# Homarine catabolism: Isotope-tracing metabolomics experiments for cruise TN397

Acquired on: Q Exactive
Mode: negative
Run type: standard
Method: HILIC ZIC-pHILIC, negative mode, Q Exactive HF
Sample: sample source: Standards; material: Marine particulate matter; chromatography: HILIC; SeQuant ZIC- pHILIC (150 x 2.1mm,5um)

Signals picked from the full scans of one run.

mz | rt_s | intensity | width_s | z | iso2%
170.0466 | 1256 | 4.5e4 | 16 | - | -
115.0390 | 1257 | 1.4e5 | 210 | - | -
61.0088 | 1257 | 9.0e4 | 23 | - | -
127.0140 | 1257 | 6.2e4 | 17 | - | -
68.0243 | 1257 | 6.0e4 | 20 | - | -
91.0389 | 1257 | 5.1e4 | 40 | - | -
123.0666 | 1257 | 4.5e4 | 15 | - | -
146.0464 | 1257 | 4.4e4 | 8 | - | -
149.0461 | 1258 | 3.4e5 | 47 | - | -
186.0780 | 1258 | 2.7e5 | 6 | - | -
133.0398 | 1258 | 2.4e5 | 33 | - | -
113.0346 | 1258 | 2.3e5 | 118 | - | -
172.0623 | 1258 | 2.0e5 | 17 | - | -
202.0731 | 1258 | 1.9e5 | 20 | - | -
198.0782 | 1258 | 1.8e5 | 18 | - | -
216.0890 | 1258 | 1.5e5 | 5 | - | -
158.0465 | 1258 | 1.3e5 | 7 | - | -
115.0291 | 1258 | 1.1e5 | 23 | - | -
183.0671 | 1258 | 1.1e5 | 6 | - | -
210.0784 | 1258 | 1.1e5 | 4 | - | -
232.0840 | 1258 | 1.0e5 | 4 | - | -
156.0559 | 1258 | 9.0e4 | 16 | - | -
230.1047 | 1258 | 8.9e4 | 7 | - | -
200.0938 | 1258 | 8.0e4 | 4 | - | -
141.0297 | 1258 | 8.0e4 | 32 | - | -
176.0824 | 1258 | 7.1e4 | 32 | - | -
211.0736 | 1258 | 6.3e4 | 23 | - | -
219.0884 | 1258 | 6.1e4 | 12 | - | -
199.0735 | 1258 | 5.5e4 | 9 | - | -
162.0302 | 1258 | 5.5e4 | 40 | - | -
121.0590 | 1258 | 5.3e4 | 26 | - | -
189.0413 | 1258 | 5.1e4 | 9 | - | -
124.0094 | 1258 | 4.1e4 | 5 | - | -
101.0346 | 1259 | 1.3e5 | 34 | - | -
199.0621 | 1259 | 5.8e4 | 59 | - | -
61.0272 | 1261 | 9.3e4 | 17 | - | -
61.9982 | 1262 | 9.0e4 | 5 | - | -
171.1384 | 1262 | 4.5e4 | 14 | - | -
138.0300 | 1263 | 1.3e5 | 27 | - | -
137.9397 | 1263 | 1.2e5 | 99 | - | -
103.0291 | 1263 | 5.9e4 | 34 | - | -
99.0553 | 1263 | 4.8e4 | 9 | - | -
127.0140 | 1263 | 4.4e4 | 19 | - | -
188.0937 | 1263 | 4.1e4 | 27 | - | -
220.0838 | 1263 | 3.8e4 | 9 | - | -
114.0186 | 1264 | 1.9e5 | 153 | - | -
78.9177 | 1264 | 5.9e4 | 31 | - | -
167.0567 | 1264 | 5.6e4 | 12 | - | -
174.9406 | 1264 | 3.9e4 | 7 | - | -
93.0003 | 1265 | 5.3e4 | 6 | - | -
214.0800 | 1267 | 7.8e4 | 14 | - | -
169.0513 | 1267 | 6.8e4 | 7 | - | -
61.0048 | 1267 | 5.8e4 | 8 | - | -
225.0892 | 1267 | 5.6e4 | 52 | - | -
222.9298 | 1267 | 5.6e4 | 51 | - | -
199.1701 | 1267 | 4.7e4 | 15 | - | -
115.0057 | 1268 | 5.8e4 | 145 | - | -
84.0273 | 1269 | 1.1e5 | 58 | - | -
119.0435 | 1269 | 3.9e4 | 7 | - | -
181.0726 | 1270 | 3.8e4 | 15 | - | -
112.0506 | 1272 | 5.2e4 | 21 | - | -
164.0653 | 1272 | 4.7e4 | 9 | - | -
131.0435 | 1272 | 4.5e4 | 7 | - | -
61.9982 | 1273 | 1.0e5 | 34 | - | -
219.0886 | 1273 | 4.1e4 | 7 | - | -
172.0704 | 1273 | 4.1e4 | 10 | - | -
61.0270 | 1274 | 7.9e4 | 19 | - | -
151.0700 | 1274 | 4.5e4 | 12 | - | -
139.0617 | 1274 | 4.0e4 | 11 | - | -
107.0369 | 1275 | 8.0e4 | 17 | - | -
61.0042 | 1275 | 8.0e4 | 29 | - | -
199.0735 | 1275 | 5.2e4 | 4 | - | -
96.0318 | 1275 | 4.3e4 | 8 | - | -
194.0566 | 1275 | 4.0e4 | 6 | - | -
218.1048 | 1275 | 3.9e4 | 9 | - | -
256.9466 | 1276 | 4.5e4 | 8 | - | -
156.0407 | 1276 | 3.9e4 | 18 | - | -
155.0356 | 1277 | 7.8e4 | 5 | - | -
168.0772 | 1277 | 5.1e4 | 22 | - | -
232.0841 | 1278 | 4.5e4 | 25 | - | -
69.0163 | 1278 | 4.2e4 | 9 | - | -
61.0175 | 1279 | 3.5e5 | 7 | - | -
208.9497 | 1279 | 6.5e4 | 63 | - | -
182.0566 | 1280 | 4.2e4 | 14 | - | -
263.9122 | 1280 | 4.1e4 | 9 | - | -
92.0130 | 1281 | 5.1e4 | 23 | - | -
228.0889 | 1282 | 8.3e4 | 9 | - | -
168.0409 | 1282 | 5.6e4 | 30 | - | -
171.1385 | 1282 | 5.2e4 | 5 | - | -
114.0551 | 1282 | 4.7e4 | 69 | - | -
117.0448 | 1282 | 7.7e4 | 7 | - | -
164.0653 | 1282 | 4.9e4 | 15 | - | -
207.0885 | 1282 | 4.4e4 | 10 | - | -
192.0775 | 1282 | 4.3e4 | 9 | - | -
99.0553 | 1283 | 5.5e4 | 29 | - | -
219.0887 | 1283 | 5.1e4 | 12 | - | -
109.0033 | 1283 | 4.4e4 | 10 | - | -
123.0667 | 1283 | 4.1e4 | 8 | - | -
210.0592 | 1284 | 1.3e5 | 29 | - | -
68.0243 | 1285 | 7.2e4 | 13 | - | -
112.9982 | 1286 | 1.6e5 | 146 | - | -
218.0681 | 1286 | 5.5e4 | 29 | - | -
61.0266 | 1287 | 7.7e4 | 7 | - | -
135.9442 | 1288 | 3.0e5 | 126 | - | -
96.0444 | 1288 | 6.2e4 | 130 | - | -
121.0591 | 1288 | 4.3e4 | 6 | - | -
135.0384 | 1289 | 5.9e4 | 40 | - | -
167.0568 | 1289 | 5.5e4 | 22 | - | -
115.0027 | 1289 | 3.8e4 | 6 | - | -
136.0143 | 1290 | 6.1e4 | 19 | - | -
243.1001 | 1290 | 5.0e4 | 16 | - | -
61.0013 | 1291 | 2.1e5 | 5 | - | -
205.1595 | 1291 | 4.8e4 | 47 | - | -
61.0271 | 1292 | 1.0e5 | 15 | - | -
93.0447 | 1292 | 7.0e4 | 19 | - | -
158.0716 | 1292 | 7.0e4 | 40 | - | -
229.0845 | 1292 | 4.8e4 | 7 | - | -
211.0737 | 1292 | 4.2e4 | 6 | - | -
207.9530 | 1292 | 4.0e4 | 28 | - | -
217.0727 | 1292 | 3.8e4 | 8 | - | -
214.0806 | 1293 | 8.9e4 | 35 | - | -
103.0291 | 1293 | 4.5e4 | 12 | - | -
241.0846 | 1293 | 4.3e4 | 5 | - | -
147.0556 | 1294 | 6.4e4 | 12 | - | -
89.9797 | 1294 | 5.5e4 | 19 | - | -
192.0776 | 1294 | 4.2e4 | 6 | - | -
164.0571 | 1294 | 4.1e4 | 6 | - | -
144.0195 | 1294 | 4.0e4 | 16 | - | -
149.0713 | 1294 | 4.0e4 | 9 | - | -
113.0346 | 1294 | 2.2e5 | 48 | - | -
190.0731 | 1294 | 1.3e5 | 20 | - | -
185.0827 | 1294 | 8.5e4 | 15 | - | -
132.0387 | 1294 | 4.9e4 | 8 | - | -
126.0187 | 1294 | 4.7e4 | 77 | - | -
215.0940 | 1294 | 4.0e4 | 6 | - | -
120.0193 | 1295 | 1.7e5 | 82 | - | -
174.0667 | 1295 | 1.1e5 | 20 | - | -
93.0196 | 1295 | 8.0e4 | 43 | - | -
180.0774 | 1295 | 7.4e4 | 32 | - | -
80.0243 | 1295 | 7.3e4 | 49 | - | -
112.0506 | 1295 | 6.4e4 | 74 | - | -
185.0463 | 1295 | 6.1e4 | 28 | - | -
146.0464 | 1295 | 6.0e4 | 9 | - | -
203.0571 | 1295 | 5.9e4 | 11 | - | -
190.0618 | 1295 | 5.9e4 | 57 | - | -
92.0130 | 1295 | 5.6e4 | 49 | - | -
153.0663 | 1295 | 5.3e4 | 6 | - | -
119.0479 | 1295 | 4.6e4 | 8 | - | -
199.0735 | 1295 | 4.1e4 | 17 | - | -
188.0937 | 1295 | 3.9e4 | 6 | - | -
196.0625 | 1296 | 6.0e4 | 76 | - | -
139.0617 | 1296 | 5.1e4 | 6 | - | -
283.2649 | 1296 | 4.4e4 | 28 | - | -
61.0088 | 1297 | 7.8e4 | 37 | - | -
143.0706 | 1297 | 4.1e4 | 9 | - | -
78.9177 | 1298 | 6.9e4 | 26 | - | -
263.9119 | 1298 | 4.0e4 | 6 | - | -
61.0368 | 1299 | 6.7e4 | 17 | - | -
93.0003 | 1299 | 5.0e4 | 74 | - | -
228.0699 | 1300 | 4.6e4 | 32 | - | -
203.0935 | 1301 | 6.8e4 | 87 | - | -
109.9410 | 1301 | 6.0e4 | 51 | - | -
168.0409 | 1301 | 5.2e4 | 8 | - | -
148.0621 | 1301 | 5.1e4 | 6 | - | -
124.0038 | 1301 | 4.2e4 | 9 | - | -
182.0467 | 1301 | 3.8e4 | 9 | - | -
69.0163 | 1302 | 6.3e4 | 9 | - | -
137.0710 | 1302 | 5.0e4 | 17 | - | -
121.0591 | 1302 | 4.0e4 | 10 | - | -
66.0166 | 1303 | 4.6e4 | 12 | - | -
113.0233 | 1303 | 4.4e4 | 34 | - | -
117.9277 | 1304 | 4.2e4 | 24 | - | -
199.0621 | 1305 | 7.8e4 | 11 | - | -
123.0384 | 1305 | 7.5e4 | 40 | - | -
99.0553 | 1305 | 5.1e4 | 7 | - | -
230.1049 | 1305 | 4.3e4 | 4 | - | -
256.9467 | 1307 | 5.0e4 | 9 | - | -
156.9424 | 1307 | 4.2e4 | 19 | - | -
109.0509 | 1308 | 4.8e4 | 8 | - | -
61.0085 | 1309 | 6.9e4 | 7 | - | -
164.9388 | 1309 | 6.2e4 | 27 | - | -
61.0271 | 1310 | 9.6e4 | 31 | - | -
164.0652 | 1310 | 5.6e4 | 17 | - | -
121.0591 | 1310 | 4.6e4 | 7 | - | -
125.0347 | 1312 | 3.8e5 | 111 | - | -
61.0089 | 1312 | 8.7e4 | 12 | - | -
172.0510 | 1312 | 7.0e4 | 50 | - | -
167.0568 | 1312 | 6.0e4 | 44 | - | -
207.0885 | 1312 | 5.9e4 | 26 | - | -
192.0776 | 1312 | 5.1e4 | 17 | - | -
136.0143 | 1312 | 5.1e4 | 13 | - | -
124.0143 | 1312 | 5.1e4 | 17 | - | -
217.0728 | 1312 | 5.1e4 | 43 | - | -
217.0844 | 1312 | 5.0e4 | 6 | - | -
88.0393 | 1312 | 5.0e4 | 16 | - | -
205.1595 | 1312 | 4.0e4 | 12 | - | -
121.0034 | 1312 | 3.9e4 | 5 | - | -
214.0812 | 1313 | 9.2e4 | 19 | - | -
102.0186 | 1313 | 5.0e4 | 14 | - | -
218.0681 | 1313 | 4.7e4 | 14 | - | -
108.0323 | 1314 | 5.7e4 | 5 | - | -
219.0885 | 1314 | 4.6e4 | 18 | - | -
112.9845 | 1317 | 5.6e4 | 56 | - | -
61.0272 | 1319 | 9.4e4 | 7 | - | -
242.1049 | 1319 | 4.0e4 | 14 | - | -
127.0503 | 1319 | 1.5e5 | 57 | - | -
122.0238 | 1319 | 5.4e4 | 30 | - | -
151.0697 | 1319 | 4.5e4 | 7 | - | -
148.0621 | 1319 | 4.3e4 | 21 | - | -
168.0408 | 1320 | 6.1e4 | 18 | - | -
232.0840 | 1320 | 4.6e4 | 22 | - | -
158.0717 | 1320 | 4.5e4 | 11 | - | -
206.0680 | 1320 | 4.1e4 | 8 | - | -
61.0175 | 1321 | 4.3e5 | 4 | - | -
107.0369 | 1321 | 9.9e4 | 71 | - | -
204.0888 | 1321 | 8.6e4 | 21 | - | -
66.0166 | 1321 | 6.6e4 | 11 | - | -
182.0565 | 1321 | 6.4e4 | 42 | - | -
243.1001 | 1321 | 4.5e4 | 9 | - | -
226.0734 | 1321 | 4.5e4 | 36 | - | -
181.0727 | 1321 | 4.2e4 | 17 | - | -
93.0195 | 1322 | 5.2e4 | 16 | - | -
136.0143 | 1322 | 4.5e4 | 7 | - | -
112.0030 | 1323 | 5.4e4 | 7 | - | -
69.0163 | 1324 | 5.0e4 | 9 | - | -
83.0320 | 1325 | 5.7e4 | 39 | - | -
200.0938 | 1325 | 5.7e4 | 63 | - | -
168.0772 | 1325 | 4.4e4 | 30 | - | -
214.0809 | 1326 | 8.8e4 | 19 | - | -
153.0298 | 1326 | 7.7e4 | 19 | - | -
101.0597 | 1327 | 1.9e5 | 76 | - | -
61.0046 | 1327 | 8.2e4 | 17 | - | -
61.0089 | 1327 | 8.0e4 | 12 | - | -
263.9120 | 1327 | 6.2e4 | 13 | - | -
122.0714 | 1328 | 5.3e4 | 68 | - | -
156.9424 | 1329 | 4.2e4 | 23 | - | -
96.0274 | 1332 | 4.4e4 | 13 | - | -
218.0681 | 1332 | 3.9e4 | 6 | - | -
93.0335 | 1333 | 3.3e5 | 220 | - | -
96.0080 | 1333 | 1.9e5 | 113 | - | -
68.0243 | 1334 | 5.7e4 | 13 | - | -
222.9298 | 1334 | 4.5e4 | 37 | - | -
220.0839 | 1334 | 4.1e4 | 12 | - | -
136.0143 | 1335 | 4.2e4 | 14 | - | -
115.0026 | 1335 | 4.2e4 | 8 | - | -
189.0414 | 1337 | 4.3e4 | 17 | - | -
101.0233 | 1338 | 4.5e5 | 199 | - | -
256.9468 | 1338 | 4.0e4 | 20 | - | -
61.0368 | 1339 | 6.5e4 | 17 | - | -
78.9177 | 1339 | 6.3e4 | 25 | - | -
176.0823 | 1339 | 6.0e4 | 39 | - | -
96.9763 | 1339 | 5.7e4 | 19 | - | -
249.9705 | 1339 | 4.5e4 | 22 | - | -
199.0735 | 1340 | 5.2e4 | 6 | - | -
109.9410 | 1342 | 6.5e4 | 50 | - | -
192.0775 | 1342 | 5.4e4 | 6 | - | -
190.0617 | 1342 | 5.3e4 | 22 | - | -
226.0734 | 1342 | 3.9e4 | 6 | - | -
170.0467 | 1342 | 3.9e4 | 12 | - | -
61.0272 | 1343 | 9.4e4 | 11 | - | -
185.0464 | 1345 | 4.7e4 | 8 | - | -
61.0035 | 1346 | 7.4e4 | 14 | - | -
208.9496 | 1346 | 6.7e4 | 95 | - | -
207.0884 | 1346 | 5.6e4 | 30 | - | -
92.0260 | 1346 | 4.7e4 | 13 | - | -
61.0270 | 1346 | 9.0e4 | 6 | - | -
214.0791 | 1346 | 7.6e4 | 24 | - | -
232.0840 | 1346 | 5.4e4 | 30 | - | -
69.0163 | 1346 | 5.4e4 | 21 | - | -
114.0550 | 1347 | 4.9e4 | 19 | - | -
229.0843 | 1349 | 4.5e4 | 16 | - | -
230.1048 | 1349 | 4.0e4 | 10 | - | -
117.9277 | 1349 | 3.9e4 | 14 | - | -
163.0506 | 1349 | 3.8e4 | 10 | - | -
153.0662 | 1349 | 3.8e4 | 16 | - | -
226.8654 | 1350 | 3.9e4 | 9 | - | -
139.0617 | 1352 | 4.8e4 | 8 | - | -
100.9982 | 1352 | 4.8e4 | 7 | - | -
241.0844 | 1352 | 4.5e4 | 4 | - | -
225.0892 | 1353 | 5.8e4 | 66 | - | -
230.0682 | 1353 | 3.7e4 | 11 | - | -
213.0883 | 1354 | 4.5e4 | 7 | - | -
119.0478 | 1355 | 4.6e4 | 7 | - | -
228.0698 | 1355 | 4.2e4 | 6 | - | -
148.0620 | 1356 | 5.1e4 | 26 | - | -
84.0444 | 1357 | 6.1e4 | 45 | - | -
93.0003 | 1357 | 5.4e4 | 27 | - | -
143.0454 | 1357 | 3.8e4 | 6 | - | -
200.0574 | 1358 | 8.3e4 | 18 | - | -
207.0883 | 1358 | 5.5e4 | 7 | - | -
164.0571 | 1358 | 5.1e4 | 11 | - | -
108.0323 | 1358 | 4.1e4 | 34 | - | -
61.0269 | 1358 | 9.7e4 | 27 | - | -
141.0660 | 1358 | 6.7e4 | 30 | - | -
96.0317 | 1358 | 4.8e4 | 5 | - | -
185.0463 | 1358 | 4.5e4 | 12 | - | -
178.0728 | 1358 | 3.8e4 | 20 | - | -
109.0032 | 1359 | 5.6e4 | 13 | - | -
207.9530 | 1359 | 5.4e4 | 55 | - | -
83.0320 | 1359 | 4.4e4 | 7 | - | -
156.9424 | 1361 | 5.7e4 | 37 | - | -
82.9598 | 1361 | 5.3e4 | 30 | - | -
113.0233 | 1361 | 5.1e4 | 28 | - | -
123.0302 | 1364 | 8.3e4 | 45 | - | -
146.0463 | 1364 | 6.2e4 | 27 | - | -
163.0507 | 1364 | 4.1e4 | 8 | - | -
210.0592 | 1365 | 1.5e5 | 24 | - | -
214.0806 | 1365 | 1.0e5 | 12 | - | -
68.0242 | 1365 | 7.7e4 | 149 | - | -
121.0034 | 1365 | 5.5e4 | 24 | - | -
160.0702 | 1365 | 4.6e4 | 7 | - | -
135.9818 | 1366 | 3.9e4 | 16 | - | -
135.0555 | 1367 | 1.7e5 | 134 | - | -
218.0682 | 1367 | 7.2e4 | 6 | - | -
196.0626 | 1367 | 6.4e4 | 23 | - | -
158.0716 | 1367 | 6.2e4 | 44 | - | -
121.0591 | 1367 | 6.1e4 | 45 | - | -
241.0844 | 1367 | 5.6e4 | 12 | - | -
144.0195 | 1367 | 5.4e4 | 28 | - | -
211.0736 | 1367 | 5.3e4 | 6 | - | -
139.0616 | 1367 | 5.3e4 | 18 | - | -
119.0434 | 1367 | 5.0e4 | 6 | - | -
135.0384 | 1367 | 4.5e4 | 15 | - | -
212.2355 | 1367 | 3.8e4 | 6 | - | -
121.0397 | 1368 | 4.1e5 | 71 | - | -
110.0237 | 1368 | 1.3e5 | 115 | - | -
169.0513 | 1368 | 6.7e4 | 62 | - | -
263.9121 | 1368 | 6.3e4 | 8 | - | -
96.9763 | 1368 | 5.8e4 | 6 | - | -
136.0143 | 1368 | 4.9e4 | 22 | - | -
114.0550 | 1368 | 4.5e4 | 10 | - | -
226.0735 | 1368 | 4.3e4 | 22 | - | -
83.0320 | 1369 | 4.7e4 | 6 | - | -
211.9121 | 1370 | 6.2e4 | 5 | - | -
168.0772 | 1370 | 5.1e4 | 8 | - | -
156.0407 | 1370 | 4.0e4 | 10 | - | -
110.0369 | 1370 | 3.9e4 | 8 | - | -
115.0058 | 1371 | 5.8e4 | 70 | - | -
230.1048 | 1371 | 4.5e4 | 13 | - | -
91.0307 | 1371 | 5.5e4 | 7 | - | -
103.0291 | 1371 | 4.1e4 | 14 | - | -
61.0359 | 1373 | 9.9e4 | 30 | - | -
123.0078 | 1373 | 4.0e4 | 5 | - | -
185.0463 | 1374 | 6.5e4 | 9 | - | -
207.9530 | 1374 | 3.9e4 | 7 | - | -
135.9442 | 1377 | 1.2e5 | 19 | - | -
107.0604 | 1378 | 5.0e4 | 20 | - | -
106.0162 | 1378 | 4.9e4 | 25 | - | -
61.0174 | 1379 | 2.5e5 | 8 | - | -
135.9817 | 1379 | 4.0e4 | 23 | - | -
222.9297 | 1380 | 6.6e4 | 49 | - | -
192.0775 | 1380 | 5.3e4 | 27 | - | -
131.0434 | 1380 | 4.4e4 | 26 | - | -
174.0416 | 1380 | 3.8e4 | 19 | - | -
214.0806 | 1381 | 6.8e4 | 11 | - | -
61.0431 | 1381 | 5.2e4 | 17 | - | -
244.0841 | 1381 | 5.0e4 | 10 | - | -
241.0843 | 1381 | 4.6e4 | 8 | - | -
111.9880 | 1381 | 4.2e4 | 13 | - | -
61.0011 | 1382 | 3.7e5 | 11 | - | -
94.0399 | 1382 | 9.0e4 | 26 | - | -
134.9601 | 1382 | 8.7e4 | 20 | - | -
169.0512 | 1382 | 5.7e4 | 24 | - | -
96.0318 | 1382 | 4.7e4 | 18 | - | -
123.0300 | 1383 | 6.2e4 | 6 | - | -
263.9119 | 1384 | 4.7e4 | 7 | - | -
226.8656 | 1384 | 4.2e4 | 26 | - | -
174.9406 | 1384 | 3.9e4 | 12 | - | -
110.0237 | 1385 | 1.6e5 | 17 | - | -
61.0088 | 1385 | 7.1e4 | 36 | - | -
230.1046 | 1385 | 3.8e4 | 8 | - | -
153.0411 | 1386 | 4.7e4 | 24 | - | -
165.0299 | 1387 | 5.1e4 | 27 | - | -
220.0837 | 1387 | 4.2e4 | 16 | - | -
176.0653 | 1387 | 4.1e4 | 8 | - | -
214.0816 | 1388 | 6.9e4 | 14 | - | -
144.0195 | 1388 | 6.7e4 | 20 | - | -
100.0393 | 1390 | 1.8e5 | 157 | - | -
163.0506 | 1390 | 5.7e4 | 6 | - | -
164.0571 | 1390 | 4.7e4 | 24 | - | -
93.0003 | 1391 | 4.6e4 | 10 | - | -
126.0381 | 1392 | 4.4e4 | 12 | - | -
132.0387 | 1393 | 5.1e4 | 19 | - | -
207.9530 | 1393 | 4.4e4 | 19 | - | -
126.0663 | 1393 | 4.4e4 | 19 | - | -
121.0397 | 1394 | 4.5e5 | 18 | - | -
87.0189 | 1394 | 1.7e5 | 100 | - | -
200.0940 | 1394 | 4.0e4 | 9 | - | -
112.0393 | 1395 | 1.7e5 | 35 | - | -
61.0039 | 1395 | 7.6e4 | 9 | - | -
99.0440 | 1395 | 4.6e4 | 18 | - | -
263.9120 | 1395 | 4.4e4 | 12 | - | -
96.9763 | 1395 | 4.2e4 | 12 | - | -
128.0456 | 1395 | 4.0e4 | 5 | - | -
249.9766 | 1395 | 3.7e4 | 9 | - | -
122.0713 | 1396 | 4.3e4 | 29 | - | -
77.0134 | 1396 | 3.8e4 | 14 | - | -
203.0934 | 1396 | 6.1e4 | 35 | - | -
157.0114 | 1396 | 5.0e4 | 17 | - | -
232.0840 | 1398 | 6.4e4 | 52 | - | -
